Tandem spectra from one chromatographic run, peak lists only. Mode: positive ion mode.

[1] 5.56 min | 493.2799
(97.027 217), (109.104 146), (121.097 342), (133.100 177), (133.116 161), (137.100 175)
(139.033 138), (145.096 287), (147.100 148), (150.144 128), (153.063 188), (161.130 394)
(163.139 142), (173.136 282), (175.145 148), (179.975 167), (182.105 177), (184.076 1000)
(185.132 489), (199.149 151), (213.046 140), (213.166 144), (217.122 136), (219.138 159)
(220.943 200), (225.159 157), (227.138 171), (241.071 136), (286.104 161), (299.266 186)
(329.203 134), (333.237 212), (345.901 194), (399.009 225), (433.120 165), (446.240 179)

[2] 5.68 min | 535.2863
(104.084 25), (104.105 337), (111.081 56), (186.042 39), (199.109 53), (206.982 50)
(211.180 43), (223.147 39), (247.976 46), (252.148 44), (257.080 73), (260.090 62)
(282.111 62), (322.216 31), (332.039 40), (374.177 51), (377.807 35), (382.214 42)
(385.202 48), (411.260 53), (434.323 19), (465.980 49), (471.655 36), (493.355 37)
(517.097 30), (522.341 36), (535.282 1000)

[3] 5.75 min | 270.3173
(136.045 57), (154.828 14), (154.941 82), (158.191 298), (159.195 49), (165.023 49)
(184.052 59), (192.957 67), (225.074 56), (230.895 37), (270.319 1000)

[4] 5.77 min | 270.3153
(119.033 114), (149.059 89), (154.950 122), (158.192 149), (175.119 52), (187.030 49)
(188.025 91), (222.854 62), (228.067 89), (240.094 47), (262.894 44), (270.311 1000)

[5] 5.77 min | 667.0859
(339.290 77), (477.995 46), (540.007 106), (541.014 33), (622.032 1000), (623.035 161)

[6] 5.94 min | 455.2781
(98.985 427), (113.049 143), (133.066 57), (139.008 55), (142.835 40), (155.010 1000)
(161.134 85), (170.020 94), (187.148 56), (199.001 73), (200.079 86), (202.113 74)
(209.226 91), (219.019 78), (229.044 185), (280.276 108), (300.821 74), (311.254 56)
(312.261 100), (313.272 47), (361.181 53), (377.196 46), (403.294 33)

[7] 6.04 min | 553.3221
(104.104 159), (114.074 201), (140.067 127), (142.049 308), (142.090 195), (159.074 1000)
(159.121 129), (168.075 130), (184.071 142), (185.170 145), (186.032 58), (199.919 95)
(226.931 79), (263.195 159), (266.288 89), (270.007 81), (321.299 105), (325.033 98)
(325.195 118), (335.273 132), (338.341 163), (359.217 76), (371.224 50), (374.222 55)
(392.239 53), (427.174 182), (451.189 82), (476.980 71), (484.969 84), (504.259 45)
(507.141 87), (508.227 116), (509.231 132), (511.245 84)

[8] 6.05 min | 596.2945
(111.079 36), (120.965 265), (128.022 36), (131.084 43), (135.117 44), (137.134 30)
(143.087 31), (159.103 32), (207.999 1000), (209.004 77), (210.000 35), (259.034 35)
(316.264 32), (321.922 41), (359.008 31), (371.218 55), (389.303 347), (389.340 62)
(390.312 103), (411.257 34), (507.220 70), (508.220 42), (509.263 67), (510.256 39)
(525.231 133), (526.238 71)

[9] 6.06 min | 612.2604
(123.078 46), (145.953 47), (172.960 48), (219.972 73), (228.979 86), (237.132 41)
(238.957 52), (242.132 62), (336.119 63), (339.193 40), (346.902 59), (359.077 58)
(369.113 36), (371.225 364), (372.231 57), (389.241 40), (389.300 77), (391.240 61)
(401.129 52), (427.274 56), (451.201 83), (453.191 34), (465.180 37), (469.203 112)
(507.116 71), (507.221 1000), (508.227 361), (509.240 104), (514.116 60), (523.186 75)
(525.005 42), (525.232 861), (525.729 62), (526.231 331), (606.099 46), (609.291 52)

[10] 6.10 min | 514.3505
(98.983 273), (109.005 132), (118.929 57), (123.123 112), (129.073 118), (133.104 63)
(155.009 142), (165.176 101), (173.022 99), (198.054 267), (208.977 73), (216.067 902)
(217.062 152), (225.069 76), (267.269 65), (292.154 92), (304.035 89), (310.312 1000)
(311.313 322), (321.214 82), (324.314 103), (328.323 173), (339.295 91), (371.230 59)
(373.290 149), (390.309 112), (421.283 85), (435.202 215), (438.926 70), (450.052 85)
(453.239 120), (454.226 63), (457.253 113), (457.964 72), (466.215 81), (511.323 101)

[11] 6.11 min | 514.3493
(95.086 231), (98.987 132), (104.109 252), (109.099 132), (117.066 135), (123.115 163)
(126.032 107), (129.069 162), (132.105 117), (142.031 142), (154.991 145), (155.012 419)
(157.105 172), (173.023 193), (197.023 170), (198.083 149), (198.980 157), (215.143 149)
(216.067 878), (217.058 107), (228.984 135), (258.110 119), (267.089 191), (267.266 137)
(287.134 122), (310.310 1000), (311.308 130), (327.298 111), (367.052 125), (417.206 328)
(418.134 112), (421.222 116), (421.263 139), (427.840 114), (453.230 210), (478.258 152)

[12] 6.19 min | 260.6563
(104.109 1000), (107.086 188), (112.991 230), (131.001 245), (136.928 180), (154.940 146)
(155.948 135), (161.055 167), (162.947 598), (163.066 186), (167.066 167), (172.955 421)
(180.959 347), (184.076 787), (185.077 197), (185.132 144), (192.960 617), (198.966 241)
(208.002 78), (210.972 114), (211.108 89), (216.958 154), (216.981 243), (226.004 118)
(226.024 188), (228.990 152), (239.973 186), (240.038 97), (244.024 201), (254.992 476)
(258.026 203), (258.048 300), (258.120 110)

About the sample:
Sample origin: Oculina patagonica
Instrument: maXis
Setting: 20 °C
Material: coral tissue
Method: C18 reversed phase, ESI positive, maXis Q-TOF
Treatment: infected with both Vibrio species
Data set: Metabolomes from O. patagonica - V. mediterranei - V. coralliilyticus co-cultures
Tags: Coral, vibrio, Coral bleaching
